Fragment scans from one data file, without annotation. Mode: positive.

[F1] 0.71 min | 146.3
<peaks>
51.9 : 11
52.9 : 9
54.0 : 11
55.0 : 10
56.0 : 11
56.9 : 12
57.9 : 10
58.9 : 9
59.9 : 11
61.7 : 11
63.5 : 9
64.6 : 12
67.4 : 12
68.5 : 10
70.5 : 10
72.3 : 10
74.2 : 10
80.1 : 10
82.0 : 9
112.0 : 10
129.1 : 100
146.1 : 20
</peaks>

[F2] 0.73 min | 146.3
<peaks>
51.5 : 15
52.6 : 16
53.7 : 14
54.5 : 16
55.5 : 18
57.4 : 19
58.4 : 18
59.7 : 17
60.5 : 16
61.5 : 14
63.3 : 17
67.2 : 16
68.0 : 10
69.1 : 13
70.0 : 14
70.9 : 15
72.0 : 14
76.5 : 14
87.5 : 17
90.3 : 14
95.4 : 14
129.1 : 100
</peaks>

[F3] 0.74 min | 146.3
<peaks>
54.4 : 12
55.3 : 12
56.2 : 15
57.3 : 15
58.3 : 12
60.2 : 12
61.2 : 14
62.2 : 12
64.3 : 9
67.3 : 11
68.4 : 11
69.4 : 12
71.4 : 9
72.2 : 14
74.0 : 6
75.0 : 11
76.1 : 9
80.4 : 13
83.5 : 10
111.9 : 12
129.1 : 100
146.2 : 14
</peaks>

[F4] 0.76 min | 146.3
<peaks>
51.5 : 11
52.6 : 9
53.4 : 9
55.6 : 13
56.5 : 14
57.5 : 9
58.6 : 12
59.7 : 11
60.8 : 14
61.8 : 10
62.7 : 11
63.7 : 10
64.7 : 12
66.7 : 11
68.6 : 10
69.6 : 11
71.9 : 12
73.9 : 10
75.0 : 11
87.0 : 8
129.1 : 100
146.2 : 20
</peaks>

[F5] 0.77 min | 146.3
<peaks>
53.4 : 9
55.5 : 14
57.6 : 11
61.3 : 11
62.3 : 11
64.2 : 10
65.3 : 11
66.4 : 12
67.3 : 11
69.2 : 9
70.3 : 10
72.1 : 14
73.1 : 12
75.2 : 11
78.9 : 11
81.1 : 8
83.4 : 10
84.5 : 10
86.5 : 9
112.1 : 10
129.1 : 100
146.2 : 22
</peaks>

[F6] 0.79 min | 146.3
<peaks>
50.6 : 10
51.6 : 12
52.7 : 11
53.8 : 11
54.8 : 11
55.8 : 10
56.8 : 12
57.7 : 12
58.8 : 11
60.9 : 14
62.7 : 10
63.7 : 11
64.8 : 11
67.5 : 11
70.6 : 11
72.3 : 10
75.4 : 11
100.1 : 6
102.9 : 5
112.1 : 5
129.1 : 100
146.1 : 17
</peaks>

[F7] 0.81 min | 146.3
<peaks>
50.4 : 9
52.5 : 12
53.6 : 10
55.5 : 13
61.3 : 13
62.4 : 10
63.4 : 12
64.3 : 11
65.2 : 10
66.2 : 11
70.8 : 10
71.9 : 13
72.9 : 12
73.8 : 9
74.9 : 12
75.9 : 9
77.0 : 10
87.0 : 8
88.3 : 10
112.1 : 8
129.1 : 100
146.2 : 11
</peaks>

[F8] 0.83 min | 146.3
<peaks>
51.7 : 9
53.8 : 8
56.1 : 13
57.2 : 11
58.2 : 9
59.1 : 8
60.3 : 10
62.5 : 9
63.5 : 11
64.5 : 9
65.5 : 11
66.4 : 12
67.4 : 10
68.3 : 10
69.4 : 10
72.1 : 11
75.0 : 9
80.9 : 11
86.5 : 8
102.2 : 9
129.1 : 100
146.1 : 20
</peaks>

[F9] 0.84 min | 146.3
<peaks>
51.4 : 9
52.4 : 12
54.1 : 10
55.3 : 12
56.2 : 11
59.9 : 11
60.8 : 10
61.9 : 12
63.7 : 10
64.6 : 9
65.6 : 17
66.8 : 11
67.8 : 11
68.8 : 10
71.0 : 13
72.0 : 14
72.9 : 9
75.1 : 14
96.2 : 9
111.9 : 11
129.1 : 100
146.2 : 21
</peaks>

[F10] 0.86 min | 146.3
<peaks>
50.5 : 9
53.3 : 10
54.4 : 14
55.5 : 14
56.6 : 12
57.6 : 10
59.7 : 11
61.3 : 10
62.4 : 10
63.3 : 14
64.2 : 9
67.3 : 10
70.3 : 10
72.2 : 12
74.3 : 12
75.2 : 10
77.1 : 10
80.0 : 9
86.9 : 9
96.0 : 9
129.1 : 100
146.2 : 16
</peaks>

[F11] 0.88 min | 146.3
<peaks>
52.5 : 10
54.5 : 10
55.6 : 12
56.6 : 10
57.5 : 10
58.4 : 10
61.2 : 11
62.2 : 9
63.1 : 9
64.2 : 10
65.1 : 10
66.0 : 10
67.1 : 11
68.0 : 11
70.9 : 10
72.0 : 12
74.9 : 10
76.1 : 10
80.8 : 10
112.1 : 11
129.1 : 100
146.2 : 21
</peaks>

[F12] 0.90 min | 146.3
<peaks>
52.7 : 9
56.8 : 8
58.7 : 8
60.6 : 9
61.5 : 9
62.5 : 10
63.5 : 9
65.7 : 10
67.6 : 9
70.2 : 10
71.4 : 11
72.3 : 11
73.3 : 12
75.4 : 10
76.4 : 8
79.3 : 9
81.1 : 6
101.0 : 5
104.9 : 6
112.1 : 10
129.1 : 100
146.2 : 23
</peaks>

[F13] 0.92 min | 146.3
<peaks>
51.4 : 8
52.3 : 10
53.4 : 10
55.5 : 10
57.3 : 14
58.2 : 11
59.1 : 10
60.0 : 12
62.0 : 10
63.1 : 9
64.0 : 10
64.9 : 11
66.7 : 10
67.8 : 10
69.7 : 10
70.7 : 9
71.8 : 14
75.9 : 12
81.4 : 9
83.5 : 9
129.1 : 100
146.2 : 24
</peaks>

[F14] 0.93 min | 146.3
<peaks>
50.5 : 12
51.5 : 11
52.5 : 12
53.6 : 10
54.5 : 10
55.5 : 14
56.6 : 11
57.7 : 10
58.7 : 12
59.6 : 12
60.9 : 12
61.9 : 15
63.7 : 11
66.7 : 12
67.7 : 10
71.8 : 14
75.0 : 11
76.0 : 8
80.9 : 10
81.8 : 12
129.1 : 100
146.2 : 21
</peaks>

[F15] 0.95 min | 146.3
<peaks>
52.6 : 9
53.7 : 11
54.7 : 8
55.7 : 14
58.7 : 9
59.8 : 13
61.7 : 11
62.7 : 14
63.8 : 13
64.9 : 14
66.1 : 14
67.0 : 9
68.7 : 8
69.7 : 11
72.1 : 10
73.2 : 11
75.1 : 18
76.1 : 9
83.0 : 8
87.8 : 8
129.1 : 100
146.2 : 19
</peaks>

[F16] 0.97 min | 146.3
<peaks>
51.4 : 10
52.4 : 10
53.4 : 11
55.5 : 14
56.3 : 10
57.3 : 14
58.3 : 11
59.4 : 11
60.3 : 11
62.3 : 12
67.2 : 11
69.3 : 13
71.3 : 9
72.2 : 12
75.5 : 11
81.2 : 10
83.0 : 9
83.9 : 9
97.9 : 8
112.1 : 8
129.1 : 100
146.2 : 15
</peaks>

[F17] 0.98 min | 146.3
<peaks>
51.5 : 11
52.6 : 9
54.5 : 9
55.7 : 10
56.7 : 11
57.7 : 10
58.7 : 9
59.8 : 10
60.7 : 10
61.9 : 10
63.9 : 7
66.5 : 10
67.6 : 11
68.6 : 11
72.3 : 11
77.2 : 9
82.1 : 9
85.0 : 7
101.9 : 8
112.1 : 9
129.1 : 100
146.2 : 15
</peaks>

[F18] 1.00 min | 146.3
<peaks>
50.5 : 9
52.6 : 11
53.7 : 13
54.6 : 13
55.7 : 13
56.7 : 10
57.6 : 10
58.6 : 12
59.5 : 9
60.6 : 10
61.6 : 13
62.7 : 15
64.7 : 13
65.5 : 10
66.7 : 10
67.8 : 10
72.0 : 12
74.9 : 11
76.0 : 11
112.1 : 10
129.1 : 100
146.2 : 17
</peaks>

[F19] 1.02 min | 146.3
<peaks>
51.6 : 11
55.7 : 12
57.7 : 12
58.7 : 13
59.5 : 12
61.4 : 11
63.4 : 14
64.4 : 12
65.4 : 12
67.2 : 13
68.2 : 12
69.3 : 14
72.2 : 11
73.5 : 11
74.5 : 11
88.9 : 8
93.9 : 9
96.0 : 9
102.1 : 8
111.9 : 9
129.1 : 100
146.2 : 18
</peaks>

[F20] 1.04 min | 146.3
<peaks>
52.4 : 11
54.4 : 13
55.4 : 11
56.4 : 10
57.6 : 19
58.8 : 16
61.7 : 9
62.6 : 12
63.6 : 10
64.8 : 11
66.8 : 11
67.7 : 9
69.4 : 10
70.4 : 9
71.8 : 17
73.9 : 8
75.0 : 11
76.9 : 9
80.8 : 9
112.0 : 12
129.1 : 100
146.2 : 20
</peaks>

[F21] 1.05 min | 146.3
<peaks>
52.3 : 10
53.3 : 9
54.4 : 9
55.5 : 9
56.5 : 11
57.6 : 10
59.3 : 8
60.3 : 13
61.2 : 8
63.8 : 9
66.0 : 11
67.2 : 10
72.1 : 10
73.0 : 9
74.1 : 11
75.2 : 9
77.2 : 10
78.3 : 10
82.1 : 9
112.1 : 9
129.1 : 100
146.2 : 22
</peaks>

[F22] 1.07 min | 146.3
<peaks>
51.6 : 11
52.6 : 11
53.5 : 10
54.5 : 12
55.7 : 14
56.6 : 12
58.5 : 12
59.5 : 11
61.4 : 14
62.4 : 12
63.5 : 12
65.4 : 10
66.3 : 10
67.3 : 10
71.2 : 10
72.2 : 10
74.9 : 12
83.0 : 9
97.9 : 11
112.1 : 9
129.1 : 100
146.2 : 21
</peaks>

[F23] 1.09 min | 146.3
<peaks>
53.3 : 10
54.5 : 9
55.6 : 11
57.8 : 12
60.0 : 15
62.0 : 10
62.8 : 10
64.8 : 11
66.0 : 11
67.0 : 11
67.9 : 13
70.1 : 9
72.1 : 14
74.1 : 11
75.0 : 10
76.0 : 9
78.9 : 9
80.8 : 11
91.3 : 11
112.2 : 10
129.1 : 100
146.1 : 21
</peaks>

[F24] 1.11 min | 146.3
<peaks>
52.5 : 11
55.2 : 12
56.3 : 14
57.3 : 13
58.3 : 13
59.3 : 12
61.4 : 11
62.4 : 12
63.3 : 11
64.3 : 10
65.3 : 9
67.2 : 10
68.1 : 8
72.0 : 12
72.8 : 9
74.8 : 11
80.3 : 9
88.0 : 11
93.8 : 10
112.0 : 8
129.1 : 100
146.1 : 22
</peaks>

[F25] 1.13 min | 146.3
<peaks>
53.7 : 9
55.7 : 9
58.3 : 10
59.4 : 10
61.3 : 10
62.4 : 10
63.4 : 9
64.3 : 10
65.3 : 9
66.4 : 11
67.3 : 11
71.5 : 9
73.5 : 11
81.0 : 7
85.2 : 8
87.0 : 8
89.1 : 7
96.4 : 8
102.1 : 7
112.2 : 8
129.1 : 100
146.2 : 21
</peaks>

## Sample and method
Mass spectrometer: LTQ FT
Run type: standard
Method: targeted MS/MS
Material: Spermidine standard
Study: Leech Ganglia small metabolites nanoDESI-MS/MS and Standards
MassIVE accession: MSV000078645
